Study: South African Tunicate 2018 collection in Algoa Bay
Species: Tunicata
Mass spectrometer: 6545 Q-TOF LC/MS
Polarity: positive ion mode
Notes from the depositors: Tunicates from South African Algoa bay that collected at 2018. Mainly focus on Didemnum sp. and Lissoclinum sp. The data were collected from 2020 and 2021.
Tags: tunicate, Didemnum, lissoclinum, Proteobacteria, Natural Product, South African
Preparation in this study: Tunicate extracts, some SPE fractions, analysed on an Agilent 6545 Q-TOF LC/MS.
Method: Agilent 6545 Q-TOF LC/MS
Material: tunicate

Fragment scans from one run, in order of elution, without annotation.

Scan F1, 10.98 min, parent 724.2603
M/Z INTENSITY
135.063 50
136.063 33
170.096 22
197.078 60
210.078 42
271.096 44
272.100 33
283.095 33
284.103 58
286.095 27
334.112 14
345.113 63
346.118 58
349.109 22
407.135 17
408.133 20
417.082 100
418.085 35
480.099 46
510.394 17
630.174 18
690.975 20

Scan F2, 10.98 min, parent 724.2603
M/Z INTENSITY
73.046 20
87.055 16
135.062 100
137.059 31
163.004 9
193.049 4
194.053 15
197.077 63
198.079 18
199.077 6
209.079 13
210.081 13
251.039 12
251.968 8
256.072 7
267.064 5
269.984 7
270.065 16
328.040 6
329.084 6
330.084 4
343.064 7

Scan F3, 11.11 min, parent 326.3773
M/Z INTENSITY
73.028 17
93.031 7
117.068 9
326.377 100

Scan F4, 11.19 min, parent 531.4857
M/Z INTENSITY
106.994 13
251.112 26
375.306 4
531.488 100

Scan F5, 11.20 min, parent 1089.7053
M/Z INTENSITY
239.076 6
363.213 12
374.096 18
937.931 3
955.512 6
1056.703 19
1089.703 100

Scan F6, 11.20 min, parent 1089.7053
M/Z INTENSITY
531.481 14
560.367 17
651.456 2
703.476 5
788.539 47
812.677 18
997.625 20
997.698 20
1089.700 100

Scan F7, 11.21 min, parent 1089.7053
M/Z INTENSITY
123.116 61
123.939 66
137.129 71
221.155 22
341.265 24
363.212 60
409.219 28
409.876 9
611.462 28
612.470 38
657.461 20
658.459 10
703.466 100
704.474 21
799.500 13
833.464 9
906.672 33
997.687 10
1006.616 34
1044.657 17
1044.694 31
1089.702 45

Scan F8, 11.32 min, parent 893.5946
M/Z INTENSITY
240.066 17
241.062 50
265.139 45
350.141 16
377.230 58
378.235 51
393.227 15
405.218 33
405.260 25
407.238 72
407.277 65
463.230 79
504.304 43
505.309 34
519.327 39
579.335 68
593.329 25
617.433 52
690.448 49
706.456 21
777.432 67
893.594 100

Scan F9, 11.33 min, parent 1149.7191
M/Z INTENSITY
207.029 37
297.082 24
371.105 8
372.109 7
416.037 29
489.055 24
520.134 22
579.112 5
587.444 18
774.445 13
1149.721 100

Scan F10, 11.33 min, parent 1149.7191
M/Z INTENSITY
221.084 71
223.060 35
224.063 9
281.053 68
337.212 49
355.067 11
368.218 30
371.097 42
505.084 34
539.239 14
579.102 14
675.398 9
690.431 14
795.110 4
932.661 30
983.557 16
1059.726 36
1062.717 20
1077.721 2
1149.724 100

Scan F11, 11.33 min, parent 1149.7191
M/Z INTENSITY
129.070 50
147.064 53
208.034 90
326.307 44
327.968 33
341.016 100
345.010 23
354.308 20
355.069 35
355.369 9
393.221 29
402.994 21
483.225 25
508.959 38
876.688 10
969.736 10
1014.739 65
1015.521 26
1059.729 25
1093.844 16
1103.876 7
1149.735 18

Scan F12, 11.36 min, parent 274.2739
M/Z INTENSITY
57.069 55
88.076 100
98.096 27
106.086 52
212.237 52

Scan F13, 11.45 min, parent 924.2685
M/Z INTENSITY
223.064 11
281.051 18
297.084 9
341.018 7
343.011 8
355.069 55
356.072 18
358.064 7
371.100 100
372.101 36
373.096 8
400.981 5
429.090 47
430.089 11
431.086 17
445.120 53
446.121 16
447.115 9
503.105 5
504.109 12
519.138 7
521.138 6

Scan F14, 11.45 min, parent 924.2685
M/Z INTENSITY
73.047 100
74.048 18
123.113 4
147.066 24
149.046 4
149.065 4
207.031 14
221.084 5
223.063 12
224.064 4
267.000 46
267.995 11
268.999 6
281.051 39
282.053 21
283.045 4
326.964 6
341.017 18
342.019 7
343.017 7
355.068 20
356.074 10

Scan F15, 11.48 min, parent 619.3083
M/Z INTENSITY
67.056 14
423.359 6
619.309 100

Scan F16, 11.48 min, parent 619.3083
M/Z INTENSITY
105.068 52
175.072 33
241.214 42
243.119 54
268.213 2
362.169 29
499.373 2
500.357 12
619.307 100

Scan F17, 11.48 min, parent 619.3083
M/Z INTENSITY
67.055 68
67.072 11
69.032 59
95.084 100
142.937 50
144.942 49
256.204 56
282.979 15
314.273 11
328.288 26
337.653 10
349.153 50
355.323 33
396.357 93
440.424 25
500.378 23

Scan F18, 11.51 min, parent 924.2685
M/Z INTENSITY
73.046 36
147.067 5
221.083 9
223.062 7
224.063 6
266.997 32
281.050 19
282.052 10
283.045 14
296.100 5
341.018 32
342.021 13
355.069 100
356.071 32
357.069 19
371.100 6
407.132 5
415.034 5
429.087 23
430.090 19
431.087 7
446.119 6

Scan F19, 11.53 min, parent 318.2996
M/Z INTENSITY
88.077 20
256.267 6
258.262 20
274.270 10
292.237 3
300.293 10
318.297 100

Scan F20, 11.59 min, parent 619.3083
M/Z INTENSITY
264.157 8
285.270 25
293.302 24
334.277 25
473.239 15
499.355 20
563.455 2
575.457 7
584.555 10
619.303 100

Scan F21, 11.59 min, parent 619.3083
M/Z INTENSITY
67.053 66
95.085 51
213.163 73
223.129 10
296.303 21
499.360 72
619.316 100

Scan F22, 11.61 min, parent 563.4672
M/Z INTENSITY
111.116 9
209.115 22
211.127 9
219.104 5
237.113 100
238.113 31
240.230 10
265.177 20
282.278 15
293.180 12
294.178 10
299.306 10
327.331 4
328.321 10
490.393 6
563.473 6

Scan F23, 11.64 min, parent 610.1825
M/Z INTENSITY
146.079 11
147.068 5
221.084 91
222.088 19
223.079 19
270.989 15
281.052 17
282.051 10
340.163 3
355.072 100
355.175 4
355.416 8
356.072 65
356.392 5
357.065 40
358.059 9
400.984 21
416.040 18
489.055 5
557.319 16
595.469 16
610.191 17

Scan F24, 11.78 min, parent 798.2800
M/Z INTENSITY
135.063 98
194.055 15
197.078 70
207.208 20
269.046 42
271.046 31
273.095 21
283.098 47
284.097 25
285.094 14
343.012 12
344.070 11
345.115 100
346.117 26
404.037 14
417.086 28
419.136 45
420.133 50
421.139 33
430.087 22
492.096 12
493.098 11

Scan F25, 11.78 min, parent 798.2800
M/Z INTENSITY
73.046 14
83.084 6
135.062 100
193.048 9
194.044 10
197.077 43
198.083 13
209.083 15
254.013 6
267.069 10
269.046 12
269.086 5
270.048 13
271.096 19
283.098 42
284.103 5
329.081 5
341.017 11
345.115 46
347.113 13
663.332 4
753.316 5

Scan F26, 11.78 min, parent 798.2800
M/Z INTENSITY
73.046 6
105.069 4
107.031 10
107.083 4
135.062 100
136.065 12
193.049 18
194.049 5
197.077 44
198.081 18
207.033 11
209.081 6
210.085 12
253.018 12
267.069 9
268.066 13
269.051 5
270.044 13
315.032 7
341.012 5
347.112 4
389.000 5

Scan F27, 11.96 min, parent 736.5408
M/Z INTENSITY
74.096 100
663.461 2
721.360 2
736.539 14

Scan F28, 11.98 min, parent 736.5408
M/Z INTENSITY
74.095 100
75.100 3
89.059 5
279.095 5
285.900 11
419.222 7
617.417 12
692.342 9

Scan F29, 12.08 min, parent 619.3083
M/Z INTENSITY
130.158 29
200.132 12
364.048 12
367.221 6
461.318 8
548.503 6
619.308 100

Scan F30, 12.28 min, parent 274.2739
M/Z INTENSITY
71.085 39
88.075 52
174.082 18
206.059 39
212.236 36
256.265 13
274.271 100

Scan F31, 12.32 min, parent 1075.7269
M/Z INTENSITY
57.070 82
67.053 27
73.063 18
197.080 64
249.216 72
264.238 26
303.194 44
355.074 10
356.064 84
363.211 100
409.222 85
419.144 13
563.432 23
577.534 18
704.474 42
706.480 22
729.484 58
893.705 40
985.727 30
986.730 11
1029.703 29
1075.727 29

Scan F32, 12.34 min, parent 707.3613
M/Z INTENSITY
310.135 10
352.180 37
445.367 8
661.325 4
707.362 100

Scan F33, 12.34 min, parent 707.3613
M/Z INTENSITY
59.049 16
73.030 29
203.092 5
403.247 16
448.085 18
551.339 7
587.404 3
638.435 1
667.479 12
707.365 100

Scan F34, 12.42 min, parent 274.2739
M/Z INTENSITY
57.071 24
71.085 39
87.044 40
274.272 100

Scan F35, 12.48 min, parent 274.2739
M/Z INTENSITY
58.065 100
98.097 64
106.086 94

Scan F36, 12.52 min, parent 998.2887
M/Z INTENSITY
57.069 16
73.046 57
207.032 16
223.064 33
266.997 40
268.003 15
271.114 13
281.049 29
341.018 50
342.019 20
343.013 19
355.071 100
356.071 53
357.070 20
371.101 59
372.103 39
373.100 13
415.035 13
429.090 33
430.092 21
431.085 22
445.126 19

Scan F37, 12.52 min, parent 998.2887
M/Z INTENSITY
73.047 100
74.050 5
75.043 16
128.113 4
147.065 18
191.004 3
207.033 7
221.084 8
223.066 3
248.994 4
266.999 28
268.000 16
268.995 12
281.050 21
282.055 10
325.987 4
340.036 4
341.019 26
342.018 10
343.015 13
355.070 34
356.065 7

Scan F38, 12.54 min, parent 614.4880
M/Z INTENSITY
87.042 100
133.083 22
217.118 90
283.171 74
415.254 64

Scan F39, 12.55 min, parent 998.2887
M/Z INTENSITY
221.081 12
223.067 7
281.051 12
297.080 7
341.015 10
355.070 26
356.071 19
371.101 100
372.104 31
373.099 17
429.089 25
430.088 9
431.089 10
445.120 65
446.120 23
447.122 12
503.104 15
504.110 16
505.103 12
520.141 8
963.251 6
998.288 8

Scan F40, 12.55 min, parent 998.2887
M/Z INTENSITY
73.047 40
147.065 17
221.084 9
223.063 8
224.061 5
266.999 17
268.000 9
281.052 32
282.052 21
341.020 50
342.019 13
343.016 13
355.069 100
356.069 33
357.068 11
358.066 6
371.102 24
372.101 10
429.088 41
430.087 14
431.088 19
446.119 12

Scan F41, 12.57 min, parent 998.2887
M/Z INTENSITY
147.066 5
221.084 7
281.051 22
282.051 8
297.078 7
355.070 29
356.069 12
371.100 100
372.103 28
373.099 17
429.089 44
430.090 19
431.087 10
445.119 49
446.123 18
447.119 21
503.108 16
504.107 14
519.138 13
520.136 9
521.138 7
998.297 5

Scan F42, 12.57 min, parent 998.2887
M/Z INTENSITY
73.047 31
147.065 17
207.030 13
221.085 10
223.063 12
266.999 20
281.051 30
282.051 6
341.019 43
342.019 16
343.015 11
355.071 100
356.071 27
357.068 17
371.100 28
372.101 9
373.097 8
415.035 12
429.087 43
430.084 8
431.089 10
445.119 8

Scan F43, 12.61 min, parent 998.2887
M/Z INTENSITY
221.083 15
223.063 29
266.997 11
281.051 19
297.082 12
341.014 18
342.022 12
355.070 60
356.069 12
369.119 13
371.101 100
372.102 72
429.087 47
430.084 47
431.087 36
445.119 98
446.117 55
503.111 32
504.107 15
505.105 20
522.135 11
965.245 15

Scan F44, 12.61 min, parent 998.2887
M/Z INTENSITY
73.047 17
119.085 5
147.066 12
223.064 17
250.965 7
267.001 14
281.050 27
282.056 17
341.019 26
342.012 7
343.015 5
355.071 100
356.068 24
357.068 6
371.102 28
372.100 14
418.036 5
429.088 16
430.089 10
431.084 9
446.120 6
547.341 6

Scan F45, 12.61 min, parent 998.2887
M/Z INTENSITY
73.046 100
147.063 16
147.079 9
149.070 5
151.111 5
207.033 9
221.085 9
223.063 9
266.998 63
268.001 9
268.995 23
281.050 21
282.052 6
283.046 7
284.045 6
341.017 50
342.016 17
343.020 9
355.069 36
356.072 11
357.068 6
362.234 6

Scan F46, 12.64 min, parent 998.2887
M/Z INTENSITY
73.046 12
221.084 7
223.061 28
223.078 20
266.993 8
267.998 10
281.049 27
282.053 12
283.049 17
341.018 41
342.015 15
343.011 19
355.069 100
356.072 38
371.104 21
372.084 12
416.040 11
429.088 24
430.091 28
445.118 13
449.112 12
457.377 7

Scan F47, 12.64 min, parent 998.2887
M/Z INTENSITY
55.055 12
73.046 100
147.063 12
153.056 6
197.079 7
208.028 4
221.081 4
223.062 28
266.998 63
268.006 15
281.052 21
282.059 2
324.985 3
326.966 5
341.018 23
342.017 10
343.018 3
355.068 33
356.072 29
416.835 4
504.350 2
682.477 5

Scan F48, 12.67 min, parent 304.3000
M/Z INTENSITY
58.064 100
60.045 82
91.054 5
212.240 54

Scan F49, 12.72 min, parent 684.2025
M/Z INTENSITY
73.046 30
147.063 15
207.033 5
221.085 40
222.090 12
281.050 12
283.046 10
295.103 25
341.016 35
342.015 9
355.069 39
356.069 17
357.069 7
400.984 15
429.088 100
430.089 73
431.088 28
432.083 9
447.122 21
450.338 5
489.049 13
684.196 23

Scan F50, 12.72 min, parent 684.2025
M/Z INTENSITY
73.047 100
74.050 26
147.065 37
148.068 10
207.031 30
221.082 17
223.081 11
225.045 7
266.998 9
268.009 6
281.049 14
282.052 7
324.989 8
341.016 52
342.021 40
343.017 9
344.014 15
355.068 20
356.071 10
400.987 10
429.085 10
475.994 6

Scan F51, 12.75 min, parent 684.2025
M/Z INTENSITY
73.047 100
74.045 6
111.042 5
147.066 52
150.066 6
193.980 8
207.032 30
208.033 13
221.084 29
266.998 34
268.996 9
281.051 14
282.054 11
341.017 55
342.018 20
343.017 28
344.010 6
355.067 22
356.071 8
401.987 5
413.287 5
475.003 9

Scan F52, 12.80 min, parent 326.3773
M/Z INTENSITY
107.087 7
171.081 20
247.143 4
311.201 11
326.375 100

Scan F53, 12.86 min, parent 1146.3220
M/Z INTENSITY
73.047 10
101.058 11
147.063 17
223.063 14
266.998 19
281.053 21
282.047 15
297.082 15
341.017 42
343.010 10
355.071 100
356.071 33
357.068 25
371.099 45
372.107 16
373.096 10
400.984 8
415.035 15
429.087 40
430.090 25
431.088 11
445.112 10

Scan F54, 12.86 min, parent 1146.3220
M/Z INTENSITY
73.047 100
75.043 12
147.065 22
149.068 11
207.031 33
221.083 9
222.086 8
266.998 34
267.996 5
281.052 36
283.051 14
297.086 4
325.985 4
341.018 27
342.019 20
343.014 9
355.071 67
356.069 16
358.069 6
429.087 11
430.087 14
510.479 5

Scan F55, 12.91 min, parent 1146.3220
M/Z INTENSITY
73.048 4
207.033 6
221.083 23
223.071 7
266.998 10
268.994 7
281.050 39
341.020 29
342.019 8
355.068 100
356.071 33
357.065 4
371.100 34
372.103 11
400.984 6
416.038 4
429.089 41
430.086 23
431.090 6
445.118 14
448.116 5
503.111 7

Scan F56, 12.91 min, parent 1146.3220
M/Z INTENSITY
73.047 88
74.047 18
147.065 12
148.064 7
207.030 37
221.084 27
222.086 4
223.063 29
266.997 42
267.998 23
281.051 43
282.051 13
324.984 5
341.016 45
342.021 27
343.014 15
355.070 100
356.071 39
357.069 10
400.984 5
415.042 7
429.084 9

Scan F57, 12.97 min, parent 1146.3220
M/Z INTENSITY
207.032 17
221.082 9
266.997 6
281.050 22
297.081 10
299.080 10
341.016 44
342.018 8
343.012 13
355.072 100
356.071 40
357.063 13
369.119 10
371.099 34
372.099 18
373.099 24
383.277 5
415.039 8
429.089 64
430.091 26
445.121 15
447.117 9

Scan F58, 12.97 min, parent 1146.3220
M/Z INTENSITY
71.085 11
73.047 100
147.063 11
149.068 11
150.045 8
207.032 8
221.083 7
225.060 10
237.080 8
248.985 7
265.020 11
266.998 52
267.996 15
281.051 40
282.051 14
341.016 71
342.019 19
343.014 13
355.069 47
356.070 37
357.063 19
372.104 7

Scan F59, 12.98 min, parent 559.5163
M/Z INTENSITY
71.085 41
83.083 7
87.047 3
96.089 5
101.042 42
161.135 11
177.073 48
251.121 29
439.330 9
487.327 8
488.419 24
559.510 100

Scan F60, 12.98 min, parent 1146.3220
M/Z INTENSITY
73.047 44
147.066 15
149.047 12
223.062 13
281.050 82
282.046 13
341.014 42
342.016 52
355.069 100
356.072 44
357.069 22
371.102 70
372.102 20
416.040 10
429.087 25
430.087 33
445.120 20
446.121 12
447.119 8
503.105 21
504.109 11
1137.633 9

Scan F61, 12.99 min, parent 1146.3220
M/Z INTENSITY
73.046 91
74.047 12
147.065 16
151.113 9
207.031 41
209.038 6
223.065 31
225.064 12
227.061 14
266.998 64
268.000 42
281.051 30
282.054 12
341.015 54
342.018 15
355.069 100
356.071 54
357.069 8
358.069 14
429.087 8
539.410 7
554.530 8

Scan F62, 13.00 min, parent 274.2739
M/Z INTENSITY
58.064 55
69.071 46
71.087 16
88.075 59
106.088 50
106.135 3
149.024 15
212.235 12
274.270 100

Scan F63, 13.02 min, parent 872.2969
M/Z INTENSITY
135.063 70
197.077 59
270.052 17
271.092 29
281.050 100
283.100 47
285.097 40
308.265 19
324.990 15
341.013 27
343.067 71
344.063 15
345.065 28
345.114 31
355.274 15
420.075 18
420.136 22
431.088 16
493.151 28
495.143 25
556.165 18
872.299 26
